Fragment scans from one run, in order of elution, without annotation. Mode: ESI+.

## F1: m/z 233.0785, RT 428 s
mz = [233.0780, 223.1088, 220.0487, 214.1111, 201.0026, 200.0595, 194.1061, 189.0428, 174.1022, 173.0952, 172.0944, 161.9906, 161.0658, 87.0429]
y = [1000, 90, 116, 130, 72, 94, 76, 127, 36, 173, 209, 98, 110, 110]

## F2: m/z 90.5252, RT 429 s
mz = [88.0240, 80.3959, 79.7572, 79.5176, 79.1705, 79.1139]
y = [1000, 390, 273, 896, 208, 325]

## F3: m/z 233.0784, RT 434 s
mz = [233.0805, 222.1390, 214.0502, 212.1376, 173.8925, 172.0966, 160.9877, 99.0885, 88.0465, 87.0401]
y = [1000, 226, 274, 178, 87, 596, 245, 260, 289, 250]

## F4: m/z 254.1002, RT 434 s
mz = [254.1018, 239.1334, 238.2231, 237.2207, 237.1747, 237.0951, 236.2416, 219.2039, 214.1840, 213.1842, 212.1521, 211.1359, 194.9576, 194.0723, 193.0993, 186.1105, 181.1693, 177.1667, 173.1009, 172.1482, 172.0962, 171.1323, 163.1873, 163.1508, 163.0832, 153.1272, 149.1350, 142.9350, 135.1142, 125.0980, 124.1238, 121.1010, 107.0870, 105.0353, 88.0483, 83.0886]
y = [1000, 138, 118, 129, 113, 91, 97, 323, 156, 179, 95, 100, 100, 88, 100, 195, 206, 124, 138, 104, 801, 113, 115, 188, 104, 95, 104, 131, 86, 115, 156, 95, 95, 91, 145, 129]

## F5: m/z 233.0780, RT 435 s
mz = [233.0790, 228.7871, 216.0503, 211.0617, 204.0557, 195.0603, 191.1207, 190.1544, 178.0198, 175.0375, 174.0892, 173.1042, 172.1351, 172.0950, 162.0009, 160.9970, 158.0822, 126.9751, 88.0520, 87.0475, 86.0948]
y = [1000, 67, 90, 117, 107, 127, 167, 65, 27, 97, 105, 107, 187, 122, 92, 132, 247, 95, 115, 147, 147]

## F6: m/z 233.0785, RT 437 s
mz = [233.0788, 222.0618, 221.0763, 213.2596, 212.0419, 211.8132, 209.0704, 197.0116, 191.1179, 190.1269, 180.0495, 172.0982, 160.9977, 149.0994, 87.0419, 86.0984]
y = [1000, 73, 127, 24, 65, 130, 95, 86, 69, 71, 99, 205, 89, 141, 86, 123]

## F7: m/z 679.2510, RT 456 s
mz = [677.4841, 642.3931, 620.6647, 607.3878, 599.2956, 598.4830, 595.2481, 584.4177, 551.3273, 534.9850, 528.2418, 496.2663, 495.2588, 447.3440, 423.9415, 421.2726, 367.1347, 366.1385, 365.7370, 365.2733, 365.1377, 354.3181, 340.3056, 340.1589, 339.1121, 338.1096, 337.1046, 335.2012, 269.0690, 257.1535, 250.1840, 242.1023, 215.1221, 196.8584, 163.0783, 123.0848]
y = [42, 30, 31, 32, 28, 32, 28, 31, 28, 42, 38, 30, 36, 43, 34, 28, 31, 305, 28, 30, 1000, 28, 28, 33, 43, 74, 565, 47, 31, 29, 31, 38, 29, 30, 31, 38]

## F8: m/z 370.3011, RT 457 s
mz = [370.3047, 368.4530, 368.4225, 368.3522, 351.2895, 350.3474, 345.7739, 345.2898, 329.2400, 325.3296, 324.3592, 324.3217, 324.2160, 323.3073, 319.3087, 313.2237, 311.2774, 304.1211, 288.1920, 269.7903, 268.2673, 267.2653, 240.0495, 225.1868, 221.2273, 218.1332, 213.1118, 194.1064, 179.1438, 172.1144, 169.1252, 167.1402, 160.9576, 135.1154, 132.0981, 95.0903]
y = [435, 685, 413, 793, 554, 554, 663, 380, 630, 988, 467, 1000, 413, 359, 532, 424, 380, 315, 674, 641, 609, 369, 326, 576, 456, 326, 424, 445, 369, 554, 402, 619, 489, 511, 500, 478]

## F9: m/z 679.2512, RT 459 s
mz = [677.5183, 677.4738, 677.4142, 677.3217, 676.4556, 676.4198, 676.3821, 675.4334, 655.3108, 526.1910, 515.2797, 511.4417, 502.8230, 485.3365, 465.2752, 465.2173, 438.2437, 419.3396, 402.2707, 368.2767, 367.1377, 366.1976, 366.1389, 365.1365, 340.3562, 339.1120, 338.1082, 337.1699, 337.1053, 337.0648, 271.2383, 238.1153, 201.9902, 175.0241, 155.1758, 87.0418]
y = [25, 42, 32, 24, 101, 28, 24, 25, 24, 25, 27, 25, 28, 33, 27, 24, 24, 31, 25, 24, 35, 36, 256, 1000, 24, 48, 153, 36, 495, 27, 25, 28, 34, 27, 25, 30]

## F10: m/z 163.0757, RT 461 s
mz = [163.0779, 116.0480, 106.0360, 105.0334]
y = [875, 240, 114, 1000]

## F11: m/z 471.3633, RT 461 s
mz = [471.3651, 469.3881, 469.3508, 468.3175, 461.2976, 455.3770, 455.3454, 455.3091, 454.9104, 449.2290, 439.2557, 426.3717, 419.3926, 402.3506, 399.2936, 390.2869, 339.2935, 325.2292, 313.2830, 313.2302, 296.1708, 281.1205, 267.1250, 263.2399, 261.1056, 259.0855, 240.0983, 226.1003, 187.1041, 169.1172, 167.0962, 158.0896, 121.1030, 105.0678, 97.1054, 86.1021]
y = [1000, 112, 173, 123, 141, 101, 121, 110, 139, 112, 126, 103, 110, 119, 99, 114, 101, 108, 114, 123, 101, 105, 121, 103, 130, 105, 123, 110, 121, 108, 101, 148, 110, 130, 137, 128]

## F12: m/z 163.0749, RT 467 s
mz = [163.0785, 144.9936, 136.0899, 122.0721, 105.0343]
y = [1000, 233, 411, 103, 1000]

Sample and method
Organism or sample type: Homo sapiens
Mass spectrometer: maXis (Bruker Daltonics maXis series)
Preparation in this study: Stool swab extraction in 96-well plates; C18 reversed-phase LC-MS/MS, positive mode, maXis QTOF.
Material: human stool
Title: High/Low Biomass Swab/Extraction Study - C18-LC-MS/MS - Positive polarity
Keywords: HighBiomass, LowBiomass
Accession: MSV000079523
